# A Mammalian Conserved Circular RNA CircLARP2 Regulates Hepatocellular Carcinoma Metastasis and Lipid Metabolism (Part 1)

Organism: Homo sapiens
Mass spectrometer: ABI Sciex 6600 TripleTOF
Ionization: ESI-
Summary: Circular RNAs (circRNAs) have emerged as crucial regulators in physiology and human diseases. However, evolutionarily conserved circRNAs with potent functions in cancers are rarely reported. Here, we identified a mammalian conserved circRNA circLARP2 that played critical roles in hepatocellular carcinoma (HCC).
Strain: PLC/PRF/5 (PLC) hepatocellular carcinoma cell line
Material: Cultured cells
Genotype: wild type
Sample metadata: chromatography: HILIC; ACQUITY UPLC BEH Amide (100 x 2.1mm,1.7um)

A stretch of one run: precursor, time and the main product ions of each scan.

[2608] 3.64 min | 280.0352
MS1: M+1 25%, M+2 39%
strong (>30%): 180.067 119.052
medium (5-30%): 163.041 222.075 107.052 178.089 58.028 78.988 63.962 70.028 93.036
weak (<5%): 106.040 136.079

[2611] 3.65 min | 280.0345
strong (>30%): 180.065 163.039 107.052 222.075
medium (5-30%): 178.085 119.052 58.029 78.988
weak (<5%): 93.037 106.042 136.081 70.032 72.011

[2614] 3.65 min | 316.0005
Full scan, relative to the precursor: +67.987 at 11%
strong (>30%): 280.026 180.067 236.032
medium (5-30%): 61.990 119.049 129.957 172.972 222.079 92.929 115.974 116.926 176.895 194.902 222.045 228.076 233.999 238.014

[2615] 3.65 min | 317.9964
strong (>30%): 280.021 282.014 172.985 238.040 94.922 112.922 115.981 116.920 117.922 117.971 172.972 180.058 180.071 234.018 236.015 282.023

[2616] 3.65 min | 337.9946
strong (>30%): 222.075 92.929 180.067
medium (5-30%): 280.035 244.056 163.034 178.080 178.089 280.014 78.984 107.045 140.040 158.861 162.842 173.975 282.012

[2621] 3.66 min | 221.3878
strong (>30%): 180.065 58.032 107.047 163.038 119.054
medium (5-30%): 42.001 78.985 63.961 93.034 72.012 178.085 106.041 70.032 74.025
weak (<5%): 72.045 134.058 136.078

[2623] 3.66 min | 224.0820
strong (>30%): 180.069 163.041 119.052 107.050
medium (5-30%): 93.036 58.028 106.042 108.056 136.073 165.042 178.085
weak (<5%): 59.035 60.033 70.027 72.013 78.985 80.982 149.053 182.069

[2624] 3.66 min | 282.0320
strong (>30%): 180.067 178.085 222.081
medium (5-30%): 58.031 107.050 119.052 163.032 182.073 181.079
weak (<5%): 65.996 70.026 72.007 74.025 92.919 93.026 98.016 116.036 165.041 244.058

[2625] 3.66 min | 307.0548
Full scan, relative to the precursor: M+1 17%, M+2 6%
strong (>30%): 180.067 61.986
medium (5-30%): 222.073 178.087 107.052 163.038

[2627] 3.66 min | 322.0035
strong (>30%): 100.937 228.165
medium (5-30%): 116.932 134.064 149.052 61.989 84.939 99.926 131.041 169.952 175.055 216.951 218.974 86.024 107.023 109.932 125.036 127.939 130.085 139.942 153.956 156.917

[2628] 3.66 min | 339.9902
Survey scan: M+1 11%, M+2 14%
strong (>30%): 222.081 94.925
medium (5-30%): 180.062 244.067 92.922 92.931 130.082 183.148 280.023 282.028

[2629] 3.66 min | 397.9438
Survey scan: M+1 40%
strong (>30%): 222.079 94.928 180.065 92.927 244.054
medium (5-30%): 92.933 181.062 280.019

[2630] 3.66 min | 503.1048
strong (>30%): 280.016 467.126 503.100
medium (5-30%): 222.070

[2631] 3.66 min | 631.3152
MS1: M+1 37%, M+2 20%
strong (>30%): 631.315
medium (5-30%): 280.023 601.297
weak (<5%): 359.164 467.107 503.094 513.102 613.261 613.323

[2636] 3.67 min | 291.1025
strong (>30%): 180.065 163.038
medium (5-30%): 74.025 119.046 107.052 46.999 58.028 58.032 113.070 137.071 190.044

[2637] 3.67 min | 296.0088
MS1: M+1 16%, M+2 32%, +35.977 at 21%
strong (>30%): 180.065 222.079
medium (5-30%): 178.085 61.987 107.049 58.032 163.045 94.925 119.049 144.113 177.029

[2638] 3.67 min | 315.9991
strong (>30%): 280.019 116.927 172.970 180.062 222.077 234.011
medium (5-30%): 119.043 163.039 173.980 176.895 194.912 236.032

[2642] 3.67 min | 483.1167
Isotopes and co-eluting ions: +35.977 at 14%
strong (>30%): 222.079
medium (5-30%): 180.065 467.141
weak (<5%): 223.075 244.058

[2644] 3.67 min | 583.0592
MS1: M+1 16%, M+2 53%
strong (>30%): 280.033 222.079 280.047 467.135
medium (5-30%): 92.927 467.165 244.056 281.033 302.017

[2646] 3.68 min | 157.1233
strong (>30%): 59.017

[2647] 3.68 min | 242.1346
strong (>30%): 113.045 198.132 61.989 82.030 112.036

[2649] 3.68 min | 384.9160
strong (>30%): 162.840
medium (5-30%): 143.123 180.067 222.075 94.925 125.868 127.869 130.085 155.115 181.077 222.064
weak (<5%): 74.022 120.052 139.975 160.827 162.045 164.042 179.086 179.096

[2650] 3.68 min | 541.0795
strong (>30%): 222.075 280.031 162.844 467.144 505.088 244.061 296.006
medium (5-30%): 143.116 181.066 505.065

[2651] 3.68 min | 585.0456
strong (>30%): 280.031 222.081
medium (5-30%): 280.047 282.021 282.037 525.079 467.126

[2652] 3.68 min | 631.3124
strong (>30%): 631.305 601.294
weak (<5%): 613.285 613.313 601.266 280.026 280.049 282.033 327.172 359.172 361.193 467.129 585.297 613.327 629.308

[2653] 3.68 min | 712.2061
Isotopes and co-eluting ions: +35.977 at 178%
strong (>30%): 631.308 489.117 489.139 467.132 601.311 489.089
medium (5-30%): 222.066 359.183 468.137 489.151 490.106 631.340

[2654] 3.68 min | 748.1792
strong (>30%): 525.095 503.100 712.179 467.138 503.125 601.311
medium (5-30%): 280.035 489.114 631.315 690.204 468.143 524.921 698.390 712.224 712.347 713.188

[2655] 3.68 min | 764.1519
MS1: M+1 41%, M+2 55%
strong (>30%): 519.072 541.066 503.100 519.110 748.171
medium (5-30%): 280.019 295.992 525.075 698.375 706.139 706.169 728.163 728.186

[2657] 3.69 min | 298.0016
strong (>30%): 180.071 81.036 110.068 154.049 222.085 59.011 125.025 163.030 178.089 182.079

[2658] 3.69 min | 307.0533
strong (>30%): 180.065 61.989
medium (5-30%): 222.077 163.038 58.030 107.049 178.087 119.049

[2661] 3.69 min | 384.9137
strong (>30%): 162.838 127.875
medium (5-30%): 222.077 162.036
weak (<5%): 92.923 125.865 125.882 130.084 131.081 139.975 140.013 162.865 180.067 181.053 207.042

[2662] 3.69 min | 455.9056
strong (>30%): 222.081 92.930 280.026 94.922 152.881 282.037 162.846 180.063 210.838
medium (5-30%): 61.988 80.964 178.072 280.009 282.007 301.995 321.075

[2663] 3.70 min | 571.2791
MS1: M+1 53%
strong (>30%): 571.278
medium (5-30%): 479.245 92.929 152.990 210.840 222.073 280.026 511.099 512.100

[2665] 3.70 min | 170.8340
strong (>30%): 141.045 80.969 143.059

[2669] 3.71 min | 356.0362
strong (>30%): 244.059 222.077 80.968 110.975 180.064
medium (5-30%): 94.924 92.929 106.040 296.006 59.011 61.991 84.045 119.046 121.029 121.938 134.045 180.052 188.047 200.072 252.001 313.052

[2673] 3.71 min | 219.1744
strong (>30%): 219.178 59.016 135.050 163.039
medium (5-30%): 74.025 134.032 137.025 181.049

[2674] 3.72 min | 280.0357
strong (>30%): 180.065
medium (5-30%): 222.073 178.089 163.043 107.050 58.034 119.048 70.031
weak (<5%): 98.025 106.040

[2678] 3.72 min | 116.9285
strong (>30%): 99.924
medium (5-30%): 43.023 116.931

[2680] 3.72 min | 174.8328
strong (>30%): 61.989 73.027 83.932 116.921

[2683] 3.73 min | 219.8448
strong (>30%): 166.862 201.830

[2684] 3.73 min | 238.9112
strong (>30%): 116.926 176.893 194.900 59.017 142.925 176.904 223.022
medium (5-30%): 61.985 72.997 78.956 99.923 119.047 135.040 149.005 163.032 181.049 194.916

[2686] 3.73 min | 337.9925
strong (>30%): 222.071 61.988 92.923 138.966 171.154 180.062

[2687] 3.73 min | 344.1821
strong (>30%): 92.927 214.158 88.037 110.023 143.118 174.945 199.986 266.212

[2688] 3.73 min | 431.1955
strong (>30%): 145.061 431.195 59.014 196.146 345.181 128.037 143.078 214.152 241.141 280.005 339.071 339.195 396.058

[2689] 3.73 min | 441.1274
strong (>30%): 397.141 116.033 281.101 353.153 355.123 59.013 294.114 345.197

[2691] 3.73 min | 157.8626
strong (>30%): 61.992 60.018

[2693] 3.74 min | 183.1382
strong (>30%): 61.988 137.017
medium (5-30%): 79.957 95.928 109.012 123.005

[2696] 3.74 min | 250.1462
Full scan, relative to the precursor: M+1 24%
strong (>30%): 163.043 180.063 119.046 130.085 218.118

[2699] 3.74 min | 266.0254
strong (>30%): 180.062 61.987 203.835 42.999 92.927 133.009 135.047 180.075 201.818 221.834

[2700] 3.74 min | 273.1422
strong (>30%): 59.014 96.920 112.037

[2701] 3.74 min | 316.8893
strong (>30%): 116.931 194.902
medium (5-30%): 61.989 59.008 176.891

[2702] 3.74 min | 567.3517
strong (>30%): 567.338 567.362

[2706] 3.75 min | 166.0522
strong (>30%): 99.927 116.926 92.022 108.021 108.043 151.031

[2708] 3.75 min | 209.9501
strong (>30%): 61.992 81.037 78.958 176.891

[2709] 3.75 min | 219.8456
strong (>30%): 201.832 148.046 166.856

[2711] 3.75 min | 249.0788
strong (>30%): 115.021
medium (5-30%): 89.026 249.082 43.000
weak (<5%): 92.929 93.034 107.052 113.019 119.046 159.045 163.034 177.055 180.060

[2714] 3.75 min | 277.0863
strong (>30%): 258.922 46.995 84.046 116.927 197.129 59.010 99.026 100.930 113.073 115.022 158.021 184.873 203.829 204.148 221.834 223.833

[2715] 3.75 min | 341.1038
strong (>30%): 207.038 207.050 181.047 41.998 137.930 159.045 163.039

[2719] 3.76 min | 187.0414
strong (>30%): 115.021
medium (5-30%): 187.044 43.000

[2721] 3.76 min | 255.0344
strong (>30%): 219.009 201.840
medium (5-30%): 43.001 193.015 175.003 219.842 59.014 61.988 94.978 115.019 159.045 166.860 199.837 201.818
